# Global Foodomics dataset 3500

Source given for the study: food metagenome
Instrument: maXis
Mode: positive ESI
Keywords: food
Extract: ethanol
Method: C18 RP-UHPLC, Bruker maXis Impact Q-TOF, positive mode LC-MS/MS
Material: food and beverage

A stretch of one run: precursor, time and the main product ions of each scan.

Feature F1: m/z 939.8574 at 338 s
939.856:100 231.170:53 342.184:36 86.100:32 339.202:31 183.147:30 470.236:28 229.099:28 211.143:27 201.105:23 104.055:18 541.279:17 441.306:16 70.070:15 169.134:15 136.074:15 197.126:15 901.175:14

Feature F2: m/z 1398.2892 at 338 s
1398.290:100 541.275:37 914.515:28 801.432:24 688.356:24 410.238:19 1334.686:19 342.183:18 470.248:18 783.478:17 557.309:16 802.440:16 183.149:15 339.205:14 915.529:12 1077.582:12 513.283:11 803.441:11

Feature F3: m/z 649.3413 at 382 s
649.341:100 487.289:16 488.288:7 135.003:5 308.934:3

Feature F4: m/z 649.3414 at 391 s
649.341:100 487.286:13 488.287:4 95.088:2 426.933:2

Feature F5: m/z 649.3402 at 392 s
649.339:100 487.287:19 437.195:6 326.241:5

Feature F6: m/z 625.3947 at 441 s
622.029:100 623.031:26 540.005:13 477.988:5 558.016:4

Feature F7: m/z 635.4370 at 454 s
635.435:100 184.073:22

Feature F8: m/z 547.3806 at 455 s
547.379:100 461.265:12 341.305:6 184.073:4 135.004:4 503.153:3 443.246:3 487.274:3 504.161:3

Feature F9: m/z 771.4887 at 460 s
771.489:100 644.009:1

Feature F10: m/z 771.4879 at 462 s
771.487:100 226.949:1

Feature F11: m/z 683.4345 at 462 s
683.435:100 184.070:2 383.242:1 135.003:1 278.120:1 500.398:1 597.324:1

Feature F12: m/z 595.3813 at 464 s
595.381:100 184.072:2 121.028:1 509.278:1

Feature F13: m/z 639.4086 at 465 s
639.408:100 184.072:10 339.210:6 188.958:1 121.065:1

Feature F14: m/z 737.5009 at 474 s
737.504:100 184.071:12 132.988:5

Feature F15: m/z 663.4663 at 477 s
663.466:100 184.071:28 521.385:4 203.126:3 479.370:3 95.090:3

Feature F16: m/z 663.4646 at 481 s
663.465:100 184.070:15 521.385:2 135.003:2 311.295:2 185.073:2

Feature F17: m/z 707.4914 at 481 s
707.492:100 184.072:9 185.075:1 359.032:1

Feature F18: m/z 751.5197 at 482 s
751.520:100 493.393:10 123.042:5 184.072:3 720.419:2

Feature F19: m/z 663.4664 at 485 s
663.466:100 184.072:9

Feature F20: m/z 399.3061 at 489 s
399.305:100 311.292:14 135.003:5 283.257:5 115.962:3 312.302:2

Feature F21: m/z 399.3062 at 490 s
399.307:100 311.294:13 115.963:3

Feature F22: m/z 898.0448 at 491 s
898.041:100 309.278:14 310.282:7 895.039:7 863.520:4 135.001:4 832.507:3 862.528:3

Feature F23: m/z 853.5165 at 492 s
853.515:100 309.277:19 133.085:4 850.502:4 306.270:3 850.996:2 851.494:2 525.286:2

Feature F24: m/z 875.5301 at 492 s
875.525:100 309.275:18 133.086:6 809.471:5 135.005:4 873.028:3 873.515:3 177.116:3 620.692:2 265.251:2 310.283:2

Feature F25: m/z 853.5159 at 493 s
853.514:100 309.278:29 787.979:5 310.279:5 850.508:4 133.087:4 787.468:3 851.517:3 135.005:3 128.952:3 851.035:2

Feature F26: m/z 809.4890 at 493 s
809.488:100 309.276:17 310.273:7 135.002:6 133.088:5 806.486:3 806.979:3

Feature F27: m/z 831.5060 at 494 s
831.501:100 309.276:18 89.062:5 184.073:5 765.966:5 828.997:4 133.086:4 828.480:4 765.470:3 829.499:2 177.114:2

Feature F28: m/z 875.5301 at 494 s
875.527:100 309.279:20 872.519:5 810.502:4 873.015:4 310.283:4 809.492:3 184.072:3 569.272:2

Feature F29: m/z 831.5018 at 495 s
831.501:100 309.277:24 133.090:5 184.071:4 89.064:4 765.469:3 829.001:3 137.058:3 177.112:3 310.279:2 307.261:2

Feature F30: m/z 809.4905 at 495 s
809.486:100 309.276:18 133.087:6 807.517:4 184.074:4 806.981:3 89.063:3 743.945:3 743.446:3 95.088:2 185.075:2
